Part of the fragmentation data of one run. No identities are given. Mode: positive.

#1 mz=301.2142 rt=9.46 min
134.1034 [79]
149.1357 [81]
151.9425 [100]
202.1071 [85]
253.0443 [83]
253.9052 [94]
254.8945 [83]
260.1125 [79]
263.0924 [98]
273.7330 [79]

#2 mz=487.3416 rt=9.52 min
111.1174 [9]
184.0727 [8]
281.2507 [15]
299.2626 [16]
301.2143 [14]
371.2682 [11]
413.3416 [8]
467.3933 [9]
471.3557 [12]
487.3423 [100]

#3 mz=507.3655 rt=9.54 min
81.0678 [9]
86.0970 [11]
191.1044 [14]
197.1356 [11]
339.2519 [36]
340.2615 [16]
371.2685 [18]
403.1568 [9]
505.3525 [16]
507.3651 [100]

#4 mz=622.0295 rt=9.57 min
124.9998 [8]
184.0737 [100]
290.9255 [6]
351.9575 [4]
393.9724 [5]
540.0034 [7]
619.4833 [15]
620.4798 [5]
622.0293 [57]

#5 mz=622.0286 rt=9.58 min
124.9998 [5]
184.0739 [100]
540.0186 [4]
619.4837 [17]
622.0306 [64]

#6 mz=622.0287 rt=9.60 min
124.9998 [11]
184.0738 [100]
185.0750 [8]
540.0157 [7]
619.4802 [16]
620.4903 [8]
622.0307 [81]

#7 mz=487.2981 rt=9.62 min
263.0476 [50]
281.2494 [21]
299.2605 [14]
319.1132 [44]
375.1720 [100]
376.1724 [32]
431.2340 [80]
432.2407 [27]
485.1139 [48]
487.2948 [57]

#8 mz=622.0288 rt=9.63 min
125.0000 [9]
184.0734 [100]
287.9503 [6]
288.9324 [5]
311.9456 [5]
395.9752 [5]
539.9980 [8]
619.4796 [13]
620.4747 [7]
622.0275 [87]

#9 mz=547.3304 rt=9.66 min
263.0470 [68]
319.1089 [44]
320.1122 [9]
375.1731 [100]
376.1751 [23]
431.2361 [33]
432.2401 [10]
487.2988 [89]
488.2985 [29]
509.2830 [11]

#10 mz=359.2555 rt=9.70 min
79.0214 [11]
202.1120 [14]
283.1140 [12]
289.1718 [10]
297.2217 [10]
312.8410 [11]
317.1427 [10]
317.8228 [12]
339.3418 [22]
359.2572 [100]

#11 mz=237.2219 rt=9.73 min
83.0899 [11]
88.0826 [10]
95.0840 [17]
121.1028 [16]
139.9911 [13]
173.9369 [10]
210.9210 [11]
219.2126 [20]
220.2160 [14]
237.2237 [100]

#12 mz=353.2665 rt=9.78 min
174.9889 [3]
184.0750 [24]
185.0773 [2]
264.2668 [7]
265.2705 [2]
311.1515 [2]
329.1643 [6]
331.1589 [3]
331.3127 [2]
353.2670 [100]

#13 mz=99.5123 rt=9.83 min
79.0012 [11]
88.0043 [49]
89.0020 [10]
94.0280 [6]
96.0076 [7]
97.0099 [100]
98.0058 [20]

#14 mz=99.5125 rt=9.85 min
79.0017 [8]
81.9380 [6]
84.9498 [4]
84.9944 [6]
87.0051 [8]
88.0041 [52]
92.9470 [12]
93.0009 [4]
97.0092 [100]
98.0102 [16]

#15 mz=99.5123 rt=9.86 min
79.9833 [6]
83.9972 [5]
88.0041 [32]
89.0053 [14]
97.0102 [100]
97.0327 [5]
98.0075 [24]

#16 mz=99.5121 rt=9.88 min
78.9990 [4]
88.0035 [62]
92.9995 [5]
97.0098 [100]
98.0066 [13]

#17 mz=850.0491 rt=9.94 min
86.0972 [9]
184.0749 [94]
185.0763 [14]
228.9110 [8]
675.9815 [14]
808.0007 [100]
809.0103 [13]
846.5444 [15]
847.5632 [11]
850.0424 [17]

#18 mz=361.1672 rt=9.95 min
140.9827 [72]
167.0092 [41]
181.0545 [37]
185.0100 [71]
191.0107 [56]
211.0292 [55]
229.0364 [65]
263.0605 [43]
359.1613 [40]
361.1668 [100]

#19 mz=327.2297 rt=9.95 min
115.0775 [8]
137.0241 [8]
202.8685 [8]
228.8889 [8]
230.8632 [10]
255.0860 [10]
270.2753 [9]
282.1413 [11]
307.2225 [8]
327.2267 [100]

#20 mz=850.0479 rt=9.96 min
125.0013 [11]
153.0006 [6]
175.9859 [5]
184.0739 [100]
185.0814 [6]
245.9375 [6]
675.9704 [11]
807.9996 [93]
808.9982 [13]
837.5491 [5]

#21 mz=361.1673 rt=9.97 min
140.9851 [63]
154.9631 [42]
167.0020 [34]
170.9915 [43]
185.0093 [54]
189.0167 [40]
190.9953 [36]
223.0339 [41]
291.0889 [38]
361.1652 [100]

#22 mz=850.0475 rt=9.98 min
184.0734 [100]
185.0793 [7]
191.0018 [7]
245.9348 [14]
543.9684 [10]
675.9747 [14]
807.9972 [92]
809.0018 [17]
846.5554 [7]
850.0508 [24]

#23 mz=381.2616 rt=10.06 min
250.0896 [3]
269.1345 [2]
321.6797 [2]
334.1556 [3]
337.1997 [3]
338.1711 [3]
339.1663 [3]
341.1586 [2]
379.2813 [13]
381.2632 [100]

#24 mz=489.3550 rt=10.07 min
161.1306 [9]
263.0454 [13]
305.2479 [9]
319.1091 [13]
375.1710 [23]
431.2309 [17]
475.3766 [9]
487.2924 [19]
487.3401 [40]
489.3521 [100]

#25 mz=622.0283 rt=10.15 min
147.1160 [9]
227.9288 [13]
247.9319 [11]
267.9443 [9]
289.9515 [9]
290.9303 [10]
297.1101 [9]
331.9532 [13]
540.0074 [19]
622.0323 [100]

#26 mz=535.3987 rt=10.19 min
184.0740 [17]
307.1136 [36]
339.2516 [15]
363.1781 [44]
364.1792 [14]
393.7602 [24]
419.2356 [58]
475.2994 [19]
533.3802 [31]
535.3998 [100]

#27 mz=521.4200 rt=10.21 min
141.1320 [30]
184.0745 [100]
309.1840 [26]
405.3064 [27]
484.3954 [27]
501.4016 [68]
503.4123 [52]
519.2495 [27]
519.4073 [40]
521.4166 [34]

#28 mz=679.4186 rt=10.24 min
125.0031 [5]
146.9911 [2]
184.0732 [15]
353.1634 [3]
377.2628 [3]
396.0985 [3]
402.1897 [3]
676.9019 [3]
677.3995 [7]
679.4205 [100]

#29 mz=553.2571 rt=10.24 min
115.9637 [9]
135.9697 [6]
173.1338 [7]
325.1559 [5]
480.9807 [8]
520.4125 [6]
527.9902 [16]
536.9966 [13]
537.9985 [7]
553.2571 [100]

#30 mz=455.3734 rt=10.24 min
111.1168 [28]
135.1177 [29]
184.0708 [35]
245.2229 [39]
263.2365 [31]
279.2338 [48]
377.3490 [67]
395.3605 [100]
396.3604 [30]
401.3520 [32]

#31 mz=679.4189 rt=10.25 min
163.1102 [2]
184.0737 [11]
364.6724 [3]
367.1301 [3]
415.1011 [2]
437.2068 [2]
445.3282 [2]
488.8197 [2]
677.4061 [4]
679.4203 [100]

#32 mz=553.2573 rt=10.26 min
115.9647 [10]
119.0861 [12]
283.0830 [7]
419.1919 [9]
472.5052 [7]
517.3886 [6]
528.0108 [9]
536.9995 [10]
551.3522 [7]
553.2589 [100]

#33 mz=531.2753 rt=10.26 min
119.0850 [100]
133.0644 [19]
149.0982 [8]
251.0417 [9]
307.1033 [18]
339.2585 [10]
363.1761 [13]
397.2050 [9]
529.3911 [7]
529.4283 [10]

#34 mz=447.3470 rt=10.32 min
119.0835 [25]
133.0750 [35]
184.0724 [26]
391.2989 [30]
401.3385 [44]
411.3341 [36]
429.3341 [51]
431.3513 [74]
445.3293 [56]
447.3456 [100]

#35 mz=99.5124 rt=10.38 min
79.0022 [5]
88.0050 [49]
89.0007 [15]
92.9471 [5]
93.0036 [7]
97.0100 [100]

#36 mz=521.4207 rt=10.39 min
109.1001 [49]
125.0006 [48]
184.0763 [80]
391.3543 [49]
483.3817 [47]
501.3936 [100]
503.4042 [96]
504.4196 [43]
518.4039 [43]
521.4166 [62]

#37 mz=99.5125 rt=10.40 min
78.9978 [13]
87.0032 [5]
88.0042 [80]
89.0038 [16]
97.0097 [100]
98.0066 [17]

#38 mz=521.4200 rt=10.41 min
101.0586 [25]
163.1520 [36]
184.0742 [100]
263.2389 [24]
391.3676 [41]
501.3880 [32]
502.4057 [25]
503.4068 [49]
504.4207 [27]
521.4233 [42]

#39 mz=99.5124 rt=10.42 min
88.0044 [36]
89.0008 [8]
97.0100 [100]
98.0070 [20]

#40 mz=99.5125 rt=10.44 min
78.9998 [27]
83.9966 [7]
88.0043 [55]
89.0029 [6]
89.9350 [5]
96.0117 [5]
97.0107 [100]
98.0068 [50]

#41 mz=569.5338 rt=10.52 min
99.0643 [4]
101.0731 [5]
107.0529 [4]
131.0933 [5]
317.2509 [6]
525.3051 [9]
527.2986 [6]
566.3258 [6]
566.3963 [5]
569.5306 [100]

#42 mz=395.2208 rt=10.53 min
160.9926 [27]
174.9896 [28]
187.0269 [30]
189.0090 [28]
315.1646 [23]
331.1770 [82]
349.1884 [100]
351.1837 [34]
367.2010 [75]
372.2071 [48]

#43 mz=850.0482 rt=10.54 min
125.0018 [11]
184.0744 [100]
185.0806 [10]
246.9251 [8]
596.3484 [5]
807.9335 [6]
807.9999 [75]
809.0079 [21]
810.0039 [5]
850.0406 [9]

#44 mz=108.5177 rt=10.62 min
74.9978 [26]
84.0022 [21]
88.0051 [46]
89.0034 [24]
96.0111 [22]
97.0113 [29]
97.9852 [25]
98.0116 [72]
106.0139 [100]

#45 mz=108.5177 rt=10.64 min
87.0070 [31]
88.0060 [100]
89.0038 [29]
93.0028 [47]
97.0100 [87]
98.0111 [30]
106.0189 [62]
107.0116 [23]

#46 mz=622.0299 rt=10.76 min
184.0769 [6]
225.9292 [7]
254.9257 [4]
274.9313 [4]
289.9436 [5]
331.9557 [4]
393.9774 [7]
475.9920 [4]
540.0089 [13]
622.0297 [100]

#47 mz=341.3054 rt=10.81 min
81.0659 [24]
139.0090 [25]
170.9902 [23]
174.9888 [49]
184.0747 [36]
189.0002 [32]
199.0354 [24]
204.0386 [25]
264.2674 [53]
341.3053 [100]

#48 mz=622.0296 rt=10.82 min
184.0773 [5]
200.0284 [4]
212.9142 [6]
225.9333 [5]
269.9425 [4]
332.9356 [4]
475.9892 [6]
540.0059 [14]
618.4769 [5]
622.0277 [100]

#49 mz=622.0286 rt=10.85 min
219.0318 [6]
227.9222 [5]
245.9342 [6]
331.9474 [5]
477.9929 [8]
540.0067 [15]
618.4870 [12]
619.4865 [7]
620.4901 [5]
622.0310 [100]

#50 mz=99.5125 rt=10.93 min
78.9992 [25]
88.0050 [100]
89.0026 [49]
97.0099 [89]
98.0081 [49]

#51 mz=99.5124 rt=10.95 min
78.9991 [4]
79.9979 [4]
88.0053 [44]
89.0026 [16]
97.0099 [100]
98.0072 [5]

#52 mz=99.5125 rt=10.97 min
78.9990 [13]
84.9951 [4]
88.0045 [61]
97.0099 [100]
98.0066 [29]

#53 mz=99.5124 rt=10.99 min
78.9995 [26]
79.9969 [13]
80.9399 [5]
83.9977 [6]
88.0038 [46]
89.0029 [16]
97.0096 [100]
98.0084 [44]

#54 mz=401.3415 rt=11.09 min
86.0970 [8]
121.0677 [9]
184.0756 [20]
193.0801 [7]
207.2104 [10]
371.2464 [8]
383.3292 [28]
391.2557 [8]
399.1931 [10]
401.3441 [100]

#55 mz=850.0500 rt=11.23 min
86.0968 [8]
125.0005 [10]
184.0739 [100]
185.0787 [7]
808.0063 [51]
809.0067 [8]
828.5801 [5]
830.5656 [12]
831.5906 [5]
850.0467 [6]

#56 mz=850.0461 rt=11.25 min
124.9995 [7]
184.0733 [100]
185.0755 [7]
212.9149 [5]
245.9412 [6]
675.9801 [7]
808.0007 [97]
808.9991 [16]
828.5667 [5]
850.0522 [7]

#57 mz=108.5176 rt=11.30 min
79.0010 [23]
87.0042 [31]
88.0047 [32]
94.0111 [42]
97.0101 [100]
98.0076 [64]
106.0139 [34]

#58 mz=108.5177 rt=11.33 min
78.0039 [19]
78.9966 [15]
79.9393 [8]
85.0090 [7]
88.0047 [47]
89.0041 [14]
97.0103 [100]
98.0126 [71]
99.0339 [13]
106.0169 [28]

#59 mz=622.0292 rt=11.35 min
245.9347 [5]
274.9299 [4]
289.9500 [5]
414.9733 [3]
540.0101 [9]
618.4805 [22]
619.3564 [5]
619.4759 [11]
620.4982 [5]
622.0276 [100]

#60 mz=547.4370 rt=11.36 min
115.9656 [34]
121.1005 [29]
183.1161 [32]
397.3156 [34]
415.3171 [42]
433.3347 [93]
529.4350 [100]
531.4427 [36]
545.4183 [94]
547.4385 [66]

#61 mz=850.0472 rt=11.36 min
125.0006 [13]
175.9891 [7]
184.0737 [100]
675.9708 [11]
808.0027 [72]
808.9969 [11]
830.5629 [8]
831.5426 [7]
846.5761 [8]
850.0450 [8]

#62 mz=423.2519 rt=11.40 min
176.9872 [23]
184.0724 [25]
341.2049 [26]
359.2073 [53]
361.2064 [19]
377.2167 [100]
379.2091 [21]
395.2295 [98]
397.2319 [29]
400.2357 [33]

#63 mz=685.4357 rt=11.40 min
171.0285 [4]
184.0733 [23]
189.1291 [4]
223.0951 [4]
253.1048 [3]
299.0605 [4]
366.9741 [3]
649.3870 [3]
651.4028 [8]
685.4383 [100]

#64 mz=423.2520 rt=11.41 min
116.9872 [33]
147.0108 [34]
174.9938 [60]
185.0134 [41]
189.0033 [40]
341.2036 [33]
359.2026 [52]
377.2209 [100]
395.2272 [76]
397.2321 [34]

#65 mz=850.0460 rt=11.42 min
184.0730 [100]
185.0762 [5]
245.9377 [13]
675.9734 [8]
808.0009 [86]
808.9951 [19]
810.0095 [6]
828.5622 [7]
830.5746 [11]
846.5772 [5]

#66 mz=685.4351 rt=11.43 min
123.0422 [5]
125.0019 [5]
168.9751 [4]
184.0722 [16]
237.1726 [3]
251.0370 [3]
312.3024 [4]
651.3642 [3]
651.4255 [3]
685.4371 [100]

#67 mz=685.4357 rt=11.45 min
120.9470 [3]
157.0146 [2]
184.0725 [24]
188.1126 [2]
191.1457 [2]
285.0161 [2]
371.1078 [2]
591.2516 [2]
669.2148 [2]
685.4324 [100]

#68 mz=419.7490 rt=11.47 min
86.0960 [43]
125.0006 [22]
163.0158 [51]
176.9877 [16]
184.0746 [100]
185.0096 [19]
211.0267 [21]
225.0408 [17]
358.1693 [25]
361.1674 [37]

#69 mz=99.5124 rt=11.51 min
78.9987 [14]
80.0000 [7]
88.0047 [38]
88.9999 [11]
97.0098 [100]
98.0069 [21]

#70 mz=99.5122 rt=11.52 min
78.9868 [6]
79.0005 [30]
83.9938 [9]
84.9444 [5]
88.0038 [88]
89.0044 [23]
93.0013 [6]
97.0097 [100]
97.9994 [7]

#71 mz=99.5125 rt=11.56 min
78.9996 [17]
79.9939 [8]
83.9974 [7]
88.0046 [78]
89.0014 [13]
93.9975 [6]
97.0093 [100]
98.0041 [24]

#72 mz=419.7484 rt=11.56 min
86.0972 [43]
124.9991 [52]
163.0142 [26]
174.9899 [24]
181.0253 [23]
184.0727 [100]
189.0069 [25]
223.0258 [27]
358.1693 [31]
361.1694 [26]

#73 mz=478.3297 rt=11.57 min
181.0880 [22]
209.0898 [25]
261.1129 [26]
264.2700 [20]
265.2029 [20]
365.1802 [24]
428.0050 [31]
475.3921 [45]
476.3718 [27]
478.3349 [100]

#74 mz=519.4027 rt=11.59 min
93.0689 [8]
97.0993 [11]
163.1512 [8]
184.0724 [9]
239.1624 [82]
240.1664 [10]
485.4067 [8]
503.4181 [10]
505.4338 [13]
519.4035 [100]

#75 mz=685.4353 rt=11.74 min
90.0523 [1]
184.0776 [3]
185.0747 [2]
437.1963 [1]
446.1190 [1]
447.1134 [2]
478.3267 [1]
497.2601 [1]
683.3529 [2]
685.4386 [100]

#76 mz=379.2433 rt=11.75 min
184.0247 [10]
184.0727 [100]
251.1267 [15]
252.1210 [11]
272.9923 [18]
273.9975 [10]
368.7320 [11]
370.2367 [17]
370.7427 [19]
379.2463 [12]

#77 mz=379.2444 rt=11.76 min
109.1016 [12]
121.1035 [10]
184.0745 [100]
250.0805 [6]
251.1240 [10]
359.2179 [6]
370.2398 [23]
370.7389 [10]
371.7311 [6]
379.2454 [28]

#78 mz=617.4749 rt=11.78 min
184.0746 [7]
245.9350 [4]
248.9164 [5]
317.2093 [4]
337.2350 [18]
338.2390 [7]
339.2526 [16]
340.2482 [7]
615.4639 [22]
617.4773 [100]

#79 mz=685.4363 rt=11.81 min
87.0576 [2]
150.0696 [2]
170.9967 [2]
184.0735 [6]
215.1736 [2]
238.1062 [2]
496.2823 [2]
665.4540 [2]
683.3774 [2]
685.4353 [100]

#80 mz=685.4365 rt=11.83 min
151.1459 [1]
184.0749 [5]
223.0625 [1]
391.2043 [4]
443.2614 [1]
479.0554 [1]
606.4728 [1]
609.4031 [1]
652.4188 [1]
685.4354 [100]

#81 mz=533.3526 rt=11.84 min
249.0677 [44]
305.1302 [43]
306.1317 [7]
361.1937 [66]
362.1969 [16]
417.2571 [38]
473.3204 [100]
474.3254 [28]
495.2975 [32]
496.3019 [8]

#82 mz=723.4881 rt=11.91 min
184.0736 [14]
327.0794 [19]
383.1398 [17]
439.2050 [15]
495.2669 [29]
551.3301 [23]
663.4553 [58]
664.4608 [26]
685.4357 [100]
686.4395 [29]

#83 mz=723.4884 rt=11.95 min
184.0736 [21]
327.0765 [16]
439.2043 [24]
495.2662 [38]
551.3294 [19]
607.3898 [17]
663.4578 [50]
664.4596 [24]
685.4388 [100]
686.4420 [32]

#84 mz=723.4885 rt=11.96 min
184.0726 [23]
327.0770 [16]
383.1402 [14]
439.2045 [20]
495.2671 [37]
551.3271 [16]
663.4549 [41]
664.4579 [20]
685.4373 [100]
686.4395 [33]

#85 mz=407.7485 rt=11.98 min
86.0957 [43]
125.0013 [42]
163.0154 [42]
170.9951 [30]
181.0278 [28]
184.0736 [70]
185.0092 [31]
189.0042 [32]
337.1686 [100]
339.1644 [50]

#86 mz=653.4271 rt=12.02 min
141.0236 [20]
155.0019 [19]
184.0728 [19]
199.0600 [17]
201.0392 [20]
264.0285 [20]
389.1841 [30]
391.1952 [100]
392.1991 [20]
393.1951 [39]

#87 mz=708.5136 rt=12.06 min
184.0745 [100]
327.0798 [16]
383.1416 [31]
439.2007 [20]
495.2706 [50]
551.3264 [41]
607.3920 [26]
663.4597 [75]
664.4608 [45]
665.4573 [15]

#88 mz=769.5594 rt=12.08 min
125.0009 [12]
146.9806 [9]
184.0729 [100]
185.0767 [7]
597.4869 [4]
627.5337 [19]
628.5392 [5]
758.5663 [12]
759.5782 [5]
766.5745 [7]

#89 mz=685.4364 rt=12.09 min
86.0956 [2]
124.9998 [4]
184.0733 [35]
185.0755 [3]
685.4360 [100]

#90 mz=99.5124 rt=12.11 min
79.9953 [7]
81.9974 [7]
83.9964 [5]
88.0039 [43]
89.0005 [5]
97.0096 [100]
98.0066 [17]

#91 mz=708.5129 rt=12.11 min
124.9988 [13]
184.0732 [89]
327.0808 [26]
439.2017 [26]
495.2634 [61]
551.3300 [40]
607.3934 [26]
663.4529 [100]
664.4521 [39]
706.5712 [13]

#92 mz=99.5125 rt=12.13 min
78.9979 [23]
84.9938 [5]
88.0035 [47]
97.0096 [100]
98.0072 [10]

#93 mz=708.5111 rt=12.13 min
184.0751 [100]
185.0742 [15]
327.0783 [15]
439.2044 [44]
495.2651 [67]
551.3351 [27]
607.4005 [20]
663.4567 [79]
664.4578 [44]
708.5144 [31]

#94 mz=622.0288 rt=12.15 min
119.0834 [13]
227.9247 [8]
287.9417 [6]
339.2475 [29]
352.9453 [6]
478.0030 [5]
540.0020 [11]
619.4889 [78]
620.5026 [27]
622.0306 [100]

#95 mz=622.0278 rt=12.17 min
119.0842 [13]
223.9339 [5]
339.2525 [22]
391.9693 [6]
455.9939 [5]
540.0054 [14]
619.4883 [89]
620.4186 [6]
620.4915 [29]
622.0296 [100]

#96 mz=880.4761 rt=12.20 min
104.1075 [8]
184.0725 [29]
224.1263 [7]
246.9085 [8]
268.0046 [14]
305.9815 [81]
306.9842 [15]
878.4769 [11]
878.6746 [8]
880.4758 [100]

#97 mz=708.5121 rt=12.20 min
184.0740 [100]
327.0784 [41]
383.1396 [31]
439.2027 [23]
495.2678 [48]
496.2639 [16]
551.3286 [32]
663.4562 [52]
664.4591 [32]
708.5076 [26]

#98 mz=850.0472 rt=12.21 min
86.0971 [12]
146.9826 [6]
184.0739 [100]
185.0788 [5]
227.9266 [5]
277.9671 [7]
502.3293 [19]
807.9963 [59]
809.0144 [16]
850.0567 [6]

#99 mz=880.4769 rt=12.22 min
102.0926 [8]
104.1058 [11]
184.0723 [40]
246.9082 [17]
268.0009 [7]
283.0225 [8]
305.9801 [100]
306.9804 [27]
307.9865 [10]
880.4785 [79]

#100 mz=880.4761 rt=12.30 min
104.1075 [12]
184.0738 [21]
289.9843 [6]
305.9800 [100]
306.9778 [18]
575.5001 [9]
877.6863 [7]
878.4662 [6]
878.5745 [7]
880.4811 [53]

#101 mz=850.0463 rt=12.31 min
124.9988 [8]
184.0742 [100]
293.9832 [7]
478.3307 [9]
479.3451 [7]
502.3309 [7]
808.0036 [73]
809.0012 [14]
832.5820 [9]
850.0432 [10]

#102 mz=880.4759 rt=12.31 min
86.0958 [8]
184.0742 [42]
246.9095 [12]
305.9805 [100]
306.9838 [26]
575.5094 [8]
611.4597 [10]
878.5338 [6]
878.5872 [8]
880.4777 [53]

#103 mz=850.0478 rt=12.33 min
104.1063 [9]
184.0726 [100]
227.9240 [7]
277.9646 [7]
502.3261 [10]
575.5013 [7]
808.0009 [63]
808.9981 [13]
832.5862 [14]
850.0452 [8]

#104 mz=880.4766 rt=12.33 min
104.1080 [16]
184.0731 [31]
246.9073 [6]
284.0002 [7]
290.9806 [5]
305.9825 [100]
306.9823 [9]
502.3267 [5]
575.5048 [5]
880.4780 [37]

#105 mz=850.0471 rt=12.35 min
125.0006 [7]
184.0730 [100]
245.9364 [8]
478.3328 [8]
807.9968 [53]
808.9974 [21]
832.5864 [16]
833.5916 [13]
834.5917 [6]
850.0457 [14]

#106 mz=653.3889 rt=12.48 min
167.0883 [4]
193.0893 [6]
219.0645 [5]
263.2443 [5]
282.2780 [8]
331.1024 [4]
337.1659 [8]
651.3745 [6]
651.4172 [10]
653.3870 [100]

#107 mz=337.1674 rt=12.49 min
97.1018 [53]
99.0341 [44]
137.1335 [52]
167.0422 [46]
227.2186 [49]
241.0475 [54]
249.1363 [56]
321.3173 [77]
335.1911 [57]
337.1631 [100]

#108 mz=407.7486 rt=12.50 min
86.0956 [41]
124.9982 [31]
163.0177 [19]
170.9914 [15]
184.0752 [44]
199.0030 [22]
203.0215 [15]
225.0450 [16]
337.1659 [100]
339.1662 [26]

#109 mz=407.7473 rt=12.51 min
86.0952 [74]
124.9970 [18]
163.0169 [18]
184.0737 [63]
185.0090 [19]
189.0074 [29]
191.0000 [19]
195.0662 [18]
199.0287 [19]
337.1710 [100]

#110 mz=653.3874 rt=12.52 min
184.0700 [6]
214.0886 [4]
227.1236 [5]
279.2343 [8]
337.1613 [20]
339.1576 [8]
591.4373 [6]
616.1842 [7]
651.4218 [10]
653.3917 [100]

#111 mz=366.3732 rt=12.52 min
81.0692 [8]
86.0981 [14]
169.1024 [10]
184.0718 [37]
184.1722 [10]
240.2312 [15]
264.2719 [23]
272.2426 [8]
349.3499 [25]
366.3762 [100]

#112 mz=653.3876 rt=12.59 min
119.0846 [18]
184.0715 [8]
207.0299 [8]
217.0524 [6]
219.0332 [7]
321.1188 [7]
326.0986 [6]
419.1901 [6]
651.4194 [8]
653.3862 [100]

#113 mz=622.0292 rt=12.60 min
287.9509 [4]
331.9504 [5]
339.2536 [4]
393.9651 [5]
540.0096 [9]
558.0106 [5]
618.4778 [4]
619.4839 [12]
620.4843 [6]
622.0298 [100]

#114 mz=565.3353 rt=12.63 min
95.0864 [6]
135.1156 [6]
281.2926 [4]
282.2772 [5]
310.3040 [7]
529.4993 [5]
547.5095 [9]
562.4904 [5]
563.4263 [4]
565.3344 [100]

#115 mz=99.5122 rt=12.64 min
78.9998 [21]
83.9984 [4]
88.0039 [46]
89.0040 [15]
97.0096 [100]
98.0074 [29]

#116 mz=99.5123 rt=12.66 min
79.0005 [13]
88.0038 [37]
97.0095 [100]
98.0027 [9]

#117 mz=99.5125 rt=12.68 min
79.0001 [21]
79.9941 [7]
88.0036 [69]
89.0010 [9]
97.0095 [100]
97.9557 [4]
98.0077 [46]

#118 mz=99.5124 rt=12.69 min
79.0002 [9]
88.0043 [26]
89.0019 [5]
93.0018 [4]
97.0098 [100]
98.0072 [21]

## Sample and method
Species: Homo sapiens
MS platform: maXis 4G
Preparation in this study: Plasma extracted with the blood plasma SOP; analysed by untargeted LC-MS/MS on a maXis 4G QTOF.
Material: blood plasma
Clinical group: healthy
Data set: Nobel twin study blood plasma
Keywords: blood, serum, twins, NAFLD, Cirrhosis
MassIVE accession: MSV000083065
